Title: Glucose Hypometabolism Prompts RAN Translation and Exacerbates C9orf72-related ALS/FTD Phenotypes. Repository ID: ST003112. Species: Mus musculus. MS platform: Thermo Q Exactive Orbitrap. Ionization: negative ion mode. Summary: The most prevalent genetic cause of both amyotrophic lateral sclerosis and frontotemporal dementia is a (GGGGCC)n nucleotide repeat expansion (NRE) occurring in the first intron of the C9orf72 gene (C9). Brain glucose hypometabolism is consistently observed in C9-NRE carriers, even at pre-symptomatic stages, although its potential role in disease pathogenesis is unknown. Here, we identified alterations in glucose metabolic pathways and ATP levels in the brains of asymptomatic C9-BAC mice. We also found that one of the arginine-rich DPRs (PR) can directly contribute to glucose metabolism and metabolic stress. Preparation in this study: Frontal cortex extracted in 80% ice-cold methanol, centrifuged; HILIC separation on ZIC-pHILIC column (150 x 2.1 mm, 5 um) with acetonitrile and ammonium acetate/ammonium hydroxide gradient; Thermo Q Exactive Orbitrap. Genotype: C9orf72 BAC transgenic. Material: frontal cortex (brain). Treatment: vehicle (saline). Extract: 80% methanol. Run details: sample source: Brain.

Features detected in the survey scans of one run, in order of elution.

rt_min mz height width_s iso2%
0.18 116.934 3.3e4 10 -
0.32 125.900 1.8e4 10 -
0.48 125.900 2.0e4 10 -
0.59 128.030 2.2e4 34 -
0.59 119.030 2.1e4 27 -
0.66 127.004 5.8e4 15 -
0.73 125.900 2.3e4 18 -
0.75 119.031 1.7e4 10 -
0.82 119.040 2.7e4 12 -
0.89 125.900 2.8e4 12 -
0.98 105.019 8.2e4 7 -
0.98 135.031 3.3e4 63 -
1.11 119.030 2.0e4 19 -
1.14 125.900 2.5e4 11 -
1.18 127.004 5.8e4 26 -
1.23 128.031 2.3e4 22 -
1.32 119.031 2.0e4 21 -
1.34 127.004 5.2e4 11 -
1.43 128.030 2.1e4 23 -
1.48 127.004 5.3e4 10 -
1.53 105.019 8.2e4 45 -
1.55 119.031 1.8e4 8 -
1.76 119.030 2.5e4 22 -
1.89 127.004 5.2e4 22 -
1.91 165.041 6.4e4 28 -
1.93 412.966 1.9e4 11 -
1.95 434.265 2.5e5 17 4
1.95 376.968 1.1e5 10 -
1.95 313.078 4.6e4 18 -
1.95 250.976 4.3e4 10 -
1.97 374.244 1.8e5 15 -
1.97 445.199 9.7e4 15 -
1.97 119.030 2.3e4 22 -
1.99 473.218 3.0e4 16 -
2.01 265.148 3.5e4 14 -
2.03 239.060 1.0e5 20 -
2.03 105.019 8.8e4 101 -
2.03 127.004 5.7e4 13 -
2.03 282.948 2.2e4 6 -
2.06 369.980 4.9e4 8 -
2.06 125.900 3.3e4 55 -
2.06 211.134 2.2e4 21 -
2.06 223.028 2.2e4 24 -
2.10 105.017 2.9e4 33 -
2.10 223.134 1.7e4 16 -
2.12 253.144 2.5e4 13 -
2.16 239.129 1.8e5 10 -
2.16 146.987 4.3e4 7 -
2.16 146.966 3.4e4 30 -
2.16 447.134 3.3e4 15 -
2.16 125.900 2.9e4 5 -
2.16 128.030 2.6e4 37 -
2.18 233.046 1.7e5 8 -
2.18 225.062 3.1e4 11 -
2.20 236.096 3.0e4 9 -
2.20 128.040 2.6e4 62 -
2.20 195.103 1.8e4 17 -
2.22 297.147 8.9e4 9 -
2.22 128.040 4.0e4 91 -
2.22 119.030 2.8e4 14 -
2.24 167.837 3.0e4 36 -
2.24 169.834 3.0e4 33 -
2.24 119.039 2.8e4 127 -
2.24 166.018 2.4e4 8 -
2.24 132.868 1.7e4 75 -
2.27 174.829 9.3e4 46 -
2.27 293.176 6.3e4 11 -
2.27 176.826 3.3e4 42 -
2.27 193.087 2.1e4 14 -
2.29 125.900 2.9e4 11 -
2.29 231.160 2.4e4 10 -
2.29 473.260 2.0e4 12 -
2.29 517.286 1.8e4 13 -
2.31 201.149 3.9e4 12 -
2.33 244.137 2.4e4 10 -
2.35 429.234 2.8e4 9 -
2.35 239.092 2.7e4 15 -
2.37 255.010 1.1e5 9 -
2.37 169.050 2.0e4 65 -
2.39 187.134 4.3e4 15 -
2.39 385.208 2.1e4 9 -
2.41 125.900 2.8e4 5 -
2.41 128.030 2.2e4 23 -
2.44 162.982 2.7e5 6 -
2.44 118.992 9.6e4 8 -
2.44 127.004 5.5e4 62 -
2.48 215.129 3.4e4 12 -
2.50 351.217 5.9e4 14 -
2.50 229.144 2.8e4 19 -
2.50 217.144 2.1e4 14 -
2.52 144.045 3.1e4 10 -
2.54 173.118 9.5e4 9 -
2.54 197.852 3.0e4 69 -
2.54 199.134 2.7e4 42 -
2.57 148.061 3.0e4 9 -
2.57 321.044 1.8e4 9 -
2.59 231.135 2.0e4 10 -
2.61 329.190 3.4e4 13 -
2.63 221.082 3.4e4 9 -
2.63 125.900 3.0e4 26 -
2.63 128.040 2.4e4 46 -
2.63 143.915 2.4e4 56 -
2.65 128.030 1.7e4 21 -
2.67 114.936 8.9e4 20 -
2.67 276.931 3.4e4 59 -
2.67 201.113 3.2e4 18 -
2.67 119.031 2.4e4 21 -
2.67 177.092 2.3e4 16 -
2.67 195.855 2.3e4 60 -
2.72 122.061 2.3e4 16 -
2.74 183.004 1.8e4 8 -
2.78 187.007 1.9e5 9 -
2.78 277.122 5.1e4 13 -
2.80 149.001 9.3e4 9 -
2.80 214.988 3.8e4 8 -
2.83 118.918 2.5e5 48 -
2.83 213.026 3.5e4 11 -
2.83 242.007 2.4e4 9 -
2.83 128.030 2.0e4 22 -
2.85 153.019 9.7e4 11 -
2.85 329.233 2.6e4 12 -
2.85 163.076 2.0e4 11 -
2.85 277.155 1.7e4 8 -
2.87 353.233 3.0e4 9 -
2.89 242.176 2.0e5 7 -
2.89 303.138 3.3e4 7 -
2.89 195.030 2.5e4 9 -
2.89 168.103 2.3e4 5 -
2.89 201.149 1.9e4 9 -
2.91 171.103 1.7e5 16 -
2.91 159.102 8.4e4 16 -
2.91 129.092 7.3e4 13 -
2.91 144.992 5.9e4 7 -
2.91 369.228 4.0e4 11 -
2.91 183.102 2.5e4 12 -
2.91 189.113 2.3e4 11 -
2.91 213.113 1.9e4 17 -
2.94 321.094 1.0e5 5 -
2.94 241.073 3.9e4 13 -
2.96 145.087 8.9e4 11 -
2.96 228.160 2.9e4 9 -
2.96 175.097 2.6e4 15 -
2.96 188.039 2.5e4 9 -
3.00 114.936 7.8e4 33 -
3.02 185.028 2.3e5 22 -
3.02 125.900 3.0e4 16 -
3.05 262.955 1.8e4 62 -
3.07 199.061 3.4e4 17 -
3.09 204.970 5.4e4 169 -
3.09 207.012 5.2e4 17 -
3.11 194.906 1.0e5 113 -
3.14 119.001 1.8e4 42 -
3.14 141.012 1.8e4 28 -
3.16 114.990 2.0e5 5 -
3.16 113.016 1.4e5 5 -
3.16 174.992 6.1e4 67 -
3.16 119.039 3.1e4 44 -
3.16 216.033 2.0e4 12 -
3.18 181.009 1.3e5 177 -
3.18 143.991 3.7e4 141 -
3.18 117.929 2.2e4 22 -
3.18 305.023 1.9e4 22 -
3.18 299.006 1.8e4 25 -
3.20 211.010 7.3e4 17 -
3.20 263.012 2.4e4 31 -
3.20 198.954 2.3e4 62 -
3.20 203.023 1.9e4 43 -
3.22 356.103 3.7e4 14 -
3.22 258.921 3.3e4 157 -
3.24 183.049 2.3e4 20 -
3.24 248.057 2.3e4 70 -
3.24 339.927 1.8e4 69 -
3.26 112.956 1.1e5 10 -
3.26 124.004 8.8e4 112 -
3.26 165.055 5.3e4 22 -
3.26 201.918 3.7e4 15 -
3.26 234.981 2.9e4 6 -
3.28 112.979 2.0e5 11 -
3.28 112.999 1.4e5 5 -
3.28 280.957 3.3e4 67 -
3.28 175.989 3.2e4 25 -
3.30 152.978 7.9e4 11 -
3.32 248.960 2.8e5 10 -
3.32 197.963 5.0e4 11 -
3.32 125.900 4.9e4 9 -
3.32 132.982 4.6e4 5 -
3.32 285.032 4.0e4 7 -
3.32 136.892 4.0e4 10 -
3.32 118.969 3.3e4 132 -
3.32 170.944 2.7e4 12 -
3.32 80.012 2.5e4 23 -
3.34 182.046 1.4e5 23 -
3.34 172.991 8.4e4 14 -
3.34 122.022 5.5e4 23 -
3.34 127.004 5.3e4 15 -
3.34 213.964 2.9e4 7 -
3.37 112.993 1.7e5 6 -
3.37 101.002 3.8e4 9 -
3.37 264.934 2.2e4 9 -
3.39 116.928 1.8e5 105 -
3.39 193.108 7.5e4 19 -
3.39 226.973 3.9e4 14 -
3.39 133.014 3.9e4 110 -
3.39 119.030 3.8e4 15 -
3.39 109.029 3.1e4 108 -
3.39 118.030 2.2e4 11 -
3.41 112.969 4.2e4 7 -
3.41 113.013 3.4e4 16 -
3.41 355.076 2.1e4 18 -
3.43 113.035 4.2e4 12 -
3.43 148.033 1.9e4 5 -
3.45 134.894 1.1e5 30 -
3.45 91.030 2.0e4 14 -
3.47 181.062 8.0e4 21 -
3.47 113.151 4.0e4 9 -
3.47 113.024 3.9e4 5 -
3.47 271.057 2.6e4 11 -
3.47 286.974 2.4e4 96 -
3.47 270.942 2.1e4 97 -
3.47 127.076 1.8e4 111 -
3.49 118.904 2.3e5 14 -
3.49 105.019 7.7e4 6 -
3.49 125.900 3.9e4 9 -
3.49 118.041 1.8e4 26 -
3.51 116.907 2.2e5 15 -
3.51 120.901 7.6e4 14 -
3.51 222.897 3.8e4 12 -
3.51 224.894 3.2e4 15 -
3.51 220.944 2.4e4 95 -
3.53 241.083 1.5e5 19 -
3.53 301.104 1.2e5 19 -
3.53 160.897 1.2e5 13 -
3.53 340.924 5.4e4 161 -
3.53 287.002 4.1e4 20 -
3.53 422.927 2.6e4 96 -
3.55 162.894 1.1e5 14 -
3.55 354.105 5.4e4 25 -
3.55 164.891 4.0e4 14 -
3.55 123.045 2.2e4 60 -
3.55 304.078 2.1e4 16 -
3.55 266.089 1.9e4 18 -
3.55 279.056 1.8e4 14 -
3.58 277.059 3.9e4 16 -
3.58 119.069 1.9e4 40 -
3.60 199.007 2.8e4 21 -
3.62 149.061 1.9e4 28 -
3.64 186.113 1.8e4 28 -
3.66 116.035 2.1e5 89 -
3.66 128.030 1.9e4 12 -
3.73 119.039 3.2e4 69 -
3.73 128.040 2.4e4 40 -
3.75 112.999 1.6e5 22 -
3.75 128.039 2.1e4 24 -
3.75 144.975 2.0e4 87 -
3.80 205.035 3.8e4 19 -
3.82 161.986 3.1e4 12 -
3.82 152.046 1.8e4 35 -
3.84 173.118 2.0e4 42 -
3.86 211.072 1.8e4 16 -
3.89 114.936 1.1e5 25 -
3.89 171.012 2.3e4 16 -
3.91 248.079 2.8e4 22 -
3.93 308.100 2.9e4 20 -
3.98 129.030 1.4e5 15 -
4.00 188.986 1.7e5 12 -
4.02 202.108 2.8e4 28 -
4.02 119.030 2.6e4 16 -
4.04 236.092 2.5e4 28 -
4.04 206.082 2.3e4 28 -
4.11 87.020 4.8e4 24 -
4.13 147.946 1.0e5 67 -
4.13 125.900 9.7e4 68 -
4.13 276.931 3.2e4 97 -
4.13 214.833 2.1e4 62 -
4.13 141.011 1.9e4 58 -
4.18 114.936 2.8e5 31 48
4.18 149.944 5.1e4 67 -
4.20 123.902 2.6e5 68 -
4.20 121.004 2.2e4 102 -
4.23 103.957 2.5e4 61 -
4.32 165.055 4.3e4 26 -
4.36 101.061 6.6e4 113 -
4.38 160.077 1.8e4 108 -
4.41 222.026 3.0e4 20 -
4.50 166.051 1.6e5 16 -
4.50 172.098 3.8e4 32 -
4.50 290.063 2.5e4 16 -
4.52 227.067 1.6e5 16 -
4.52 287.088 9.8e4 16 -
4.54 197.852 2.4e4 87 -
4.56 119.030 2.9e4 27 -
4.59 263.044 4.0e4 19 -
4.59 122.072 3.2e4 97 -
4.59 141.011 2.1e4 32 -
4.61 172.958 1.5e5 5 -
4.61 232.979 3.6e4 5 -
4.61 111.015 2.6e4 14 -
4.61 119.040 1.9e4 45 -
4.65 113.036 6.5e4 200 -
4.65 111.016 3.6e4 14 -
4.65 119.069 2.0e4 55 -
4.68 183.066 5.2e4 15 -
4.68 112.017 4.3e4 12 -
4.68 83.014 2.4e4 19 -
4.70 193.023 7.4e4 14 -
4.70 151.012 4.8e4 14 -
4.74 174.829 5.3e4 96 -
4.74 295.068 4.3e4 18 -
4.74 132.868 3.1e4 64 -
4.74 192.066 2.8e4 40 -
4.74 133.992 2.2e4 14 -
4.77 205.071 9.5e4 14 -
4.77 212.835 2.1e4 62 -
4.77 203.092 1.8e4 22 -
4.79 128.031 1.9e4 37 -
4.83 147.066 2.2e4 17 -
4.88 220.065 2.5e4 19 -
4.92 119.030 2.9e4 11 -
4.92 128.030 2.0e4 12 -
4.97 283.028 2.0e4 66 -
4.97 345.015 1.7e4 46 -
5.01 142.957 6.1e4 14 -
5.01 246.981 5.6e4 173 -
5.01 144.954 2.8e4 10 -
5.01 328.984 2.0e4 104 -
5.03 96.987 2.1e4 19 -
5.03 466.051 2.0e4 9 -
5.03 205.035 1.7e4 11 -
5.05 175.024 2.5e4 9 -
5.05 100.040 2.5e4 102 -
5.05 364.106 2.3e4 10 -
5.05 152.046 2.2e4 240 -
5.05 128.040 2.2e4 69 -
5.05 175.044 2.1e4 100 -
5.05 137.967 2.1e4 10 -
5.05 213.077 1.8e4 91 -
5.05 192.958 1.7e4 15 -
5.07 71.014 2.6e4 102 -
5.07 105.017 2.3e4 19 -
5.07 215.092 1.8e4 24 -
5.09 239.140 4.8e4 18 -
5.09 119.031 2.1e4 9 -
5.09 213.186 1.9e4 23 -
5.11 125.900 9.9e4 5 -
5.11 490.117 5.2e4 11 -
5.11 816.255 4.5e4 6 -
5.11 170.082 2.8e4 107 -
5.11 140.072 2.8e4 18 -
5.11 201.124 2.6e4 6 -
5.11 185.045 2.6e4 29 -
5.11 388.073 2.5e4 18 -
5.13 73.029 1.4e5 316 -
5.13 127.004 7.0e4 271 -
5.13 424.088 5.9e4 21 -
5.13 127.001 3.7e4 5 -
5.15 105.019 1.0e5 99 -
5.15 124.004 9.4e4 56 -
5.15 157.050 9.4e4 38 -
5.15 188.093 7.9e4 12 -
5.15 807.272 7.5e4 15 -
5.15 122.033 3.8e4 14 -
5.17 430.095 1.5e5 29 -
5.17 559.181 8.7e4 12 -
5.17 615.189 5.8e4 13 -
5.17 436.195 5.7e4 19 -
5.17 266.206 3.0e4 9 -
5.17 556.171 1.7e4 7 -
5.19 237.124 1.1e5 35 -
5.19 170.997 8.3e4 31 -
5.19 309.096 7.1e4 14 -
5.19 173.045 6.5e4 20 -
5.19 143.021 5.0e4 50 -
5.19 139.007 4.1e4 30 -
5.19 110.036 4.0e4 16 -
5.19 593.207 3.7e4 13 -
5.19 191.054 2.1e4 7 -
5.21 81.529 2.5e5 17 -
5.21 288.072 1.6e5 14 -
5.21 107.036 1.2e5 17 -
5.21 370.074 1.2e5 20 -
5.21 352.106 9.8e4 25 -
5.21 441.119 9.1e4 15 -
5.21 364.066 8.4e4 18 -
5.21 148.044 7.3e4 9 -
5.21 408.100 7.0e4 19 -
5.21 149.027 5.7e4 11 -
5.21 215.994 5.2e4 41 -
5.21 332.061 5.0e4 13 -
5.21 325.306 4.4e4 13 -
5.21 292.085 4.0e4 13 -
5.21 310.098 3.2e4 14 -
5.23 267.086 2.4e5 15 -
5.23 116.035 2.2e5 21 -
5.23 638.161 1.2e5 20 -
5.23 555.167 9.0e4 14 -
5.23 380.082 7.7e4 14 -
5.23 366.015 7.4e4 20 -
5.23 185.056 5.4e4 15 -
5.23 127.897 5.3e4 38 -
5.23 260.023 4.8e4 5 -
